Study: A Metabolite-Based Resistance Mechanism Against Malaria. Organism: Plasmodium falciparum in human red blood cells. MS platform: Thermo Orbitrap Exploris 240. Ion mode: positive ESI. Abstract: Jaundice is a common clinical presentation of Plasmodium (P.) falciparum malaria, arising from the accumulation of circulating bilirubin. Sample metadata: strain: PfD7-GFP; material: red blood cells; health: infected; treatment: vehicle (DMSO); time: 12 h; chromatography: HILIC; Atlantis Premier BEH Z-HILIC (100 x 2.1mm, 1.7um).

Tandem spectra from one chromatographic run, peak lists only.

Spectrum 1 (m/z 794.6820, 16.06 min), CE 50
* 224.631 81
* 157.405 85
* 148.844 99
* 129.102 100
* 110.071 94
* 101.214 77

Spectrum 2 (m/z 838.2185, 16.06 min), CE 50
* 708.094 27
* 279.319 36
* 229.909 29
* 129.102 36
* 120.081 55
* 110.071 100
* 106.896 26

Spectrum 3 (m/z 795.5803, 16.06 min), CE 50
* 129.102 25
* 110.071 100
* 86.097 47
* 84.081 38

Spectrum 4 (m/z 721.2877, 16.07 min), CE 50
* 637.311 100
* 557.632 84
* 432.129 77

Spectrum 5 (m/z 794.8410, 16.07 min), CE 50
* 585.721 68
* 366.594 71
* 332.428 63
* 310.465 68
* 228.419 72
* 139.256 62
* 110.071 100
* 103.461 67
* 84.081 79

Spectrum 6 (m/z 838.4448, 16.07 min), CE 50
* 490.247 21
* 338.834 25
* 238.139 25
* 191.874 22
* 120.081 36
* 110.071 100

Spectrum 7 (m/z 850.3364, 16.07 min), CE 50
* 817.975 71
* 767.431 74
* 656.616 74
* 654.357 100
* 497.215 84

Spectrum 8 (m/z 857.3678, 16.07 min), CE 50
* 837.365 96
* 762.091 90
* 741.434 88
* 725.930 100

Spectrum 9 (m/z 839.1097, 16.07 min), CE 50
* 136.075 26
* 129.103 40
* 120.081 50
* 110.071 100

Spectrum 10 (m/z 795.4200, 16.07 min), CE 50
* 754.417 56
* 423.435 62
* 349.034 55
* 133.866 57
* 110.071 100
* 90.005 50
* 84.081 81

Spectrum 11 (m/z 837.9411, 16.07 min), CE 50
* 659.047 32
* 120.080 33
* 110.072 100
* 107.985 30

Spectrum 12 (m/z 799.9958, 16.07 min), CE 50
* 654.360 100
* 648.156 62

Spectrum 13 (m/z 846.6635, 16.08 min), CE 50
* 837.416 82
* 820.166 70
* 767.850 55
* 767.428 100
* 726.369 58
* 654.357 68
* 491.506 57
* 429.192 60

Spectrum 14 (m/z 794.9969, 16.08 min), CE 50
* 228.430 90
* 208.104 75
* 128.709 74
* 110.071 100
* 105.349 75
* 94.133 92
* 85.213 70

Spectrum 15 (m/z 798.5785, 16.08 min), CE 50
* 654.360 100
* 539.795 64
* 467.184 65

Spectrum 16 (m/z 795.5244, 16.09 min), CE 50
* 543.241 34
* 454.303 35
* 411.708 31
* 297.186 31
* 197.239 31
* 157.134 35
* 135.122 32
* 110.072 100
* 84.081 59

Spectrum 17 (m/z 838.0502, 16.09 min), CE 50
* 706.107 30
* 396.658 33
* 110.071 100
* 94.034 30

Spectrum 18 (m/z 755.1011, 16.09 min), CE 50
* 731.447 98
* 251.230 81
* 178.463 91
* 177.622 100
* 170.976 97
* 122.577 79

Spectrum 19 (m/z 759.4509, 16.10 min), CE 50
* 740.169 75
* 654.357 100
* 465.579 56
* 434.251 51

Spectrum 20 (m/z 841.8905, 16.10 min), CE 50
* 821.480 18
* 820.481 35
* 813.427 26
* 807.426 24
* 779.426 17
* 773.427 21
* 772.936 30
* 772.426 26
* 769.440 26
* 768.444 49
* 767.440 82
* 750.441 26
* 749.440 32
* 736.398 18
* 718.394 20
* 708.368 19
* 656.369 19
* 655.366 33
* 654.360 100
* 637.338 30
* 636.842 22
* 593.328 23
* 554.305 20
* 553.313 32
* 538.228 26
* 524.243 30
* 497.214 19
* 484.286 24
* 467.188 34
* 466.277 28
* 445.205 19
* 400.164 20

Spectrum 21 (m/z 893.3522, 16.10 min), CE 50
* 829.444 55
* 780.426 41
* 772.432 69
* 767.439 100
* 749.444 48
* 655.371 44
* 654.367 95
* 582.275 43
* 553.312 78
* 515.987 34
* 479.196 33
* 402.168 36

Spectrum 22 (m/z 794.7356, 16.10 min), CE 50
* 226.860 50
* 141.066 41
* 110.071 100
* 84.081 57

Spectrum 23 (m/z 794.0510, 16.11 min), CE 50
* 329.340 60
* 110.071 100
* 104.674 45
* 84.081 63

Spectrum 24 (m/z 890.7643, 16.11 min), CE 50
* 867.512 24
* 866.497 40
* 839.446 18
* 820.488 25
* 813.423 26
* 795.405 19
* 772.927 20
* 772.422 39
* 768.447 41
* 767.442 100
* 750.435 22
* 749.446 30
* 726.386 23
* 693.391 22
* 656.368 19
* 655.363 36
* 654.357 91
* 637.336 28
* 607.351 20
* 554.292 25
* 553.311 49
* 546.260 25
* 538.225 19
* 524.252 23
* 467.189 26
* 466.275 22
* 417.214 17
* 400.163 21

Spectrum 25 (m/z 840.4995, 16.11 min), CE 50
* 820.483 65
* 778.444 46
* 772.427 42
* 768.449 42
* 767.443 88
* 749.444 48
* 726.406 33
* 655.365 39
* 654.362 100
* 637.330 41
* 553.312 66
* 524.247 60
* 484.285 31
* 467.190 51
* 457.250 31

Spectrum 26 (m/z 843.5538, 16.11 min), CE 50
* 805.429 47
* 775.456 46
* 772.419 42
* 768.446 39
* 767.440 100
* 749.443 38
* 729.389 45
* 654.359 73
* 553.314 42

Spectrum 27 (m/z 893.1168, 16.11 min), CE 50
* 866.484 52
* 768.456 41
* 767.441 100
* 749.432 42
* 691.401 33
* 686.840 33
* 571.338 38
* 536.289 32
* 403.002 29
* 402.925 30

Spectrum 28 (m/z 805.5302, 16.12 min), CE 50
* 803.365 97
* 683.387 100
* 448.471 79

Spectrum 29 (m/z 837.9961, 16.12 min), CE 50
* 733.619 44
* 481.679 41
* 445.771 35
* 396.705 37
* 166.185 35
* 149.954 34
* 120.081 39
* 110.072 100
* 90.076 33

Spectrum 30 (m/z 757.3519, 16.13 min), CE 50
* 747.400 25
* 693.381 25
* 678.376 23
* 671.364 22
* 667.353 21
* 655.361 35
* 654.358 100
* 644.339 29
* 637.320 25
* 612.378 25
* 610.332 24
* 593.323 33
* 566.293 35
* 553.309 58
* 527.797 26
* 524.246 21
* 486.271 22
* 467.188 30
* 442.224 21
* 417.214 28
* 408.187 23
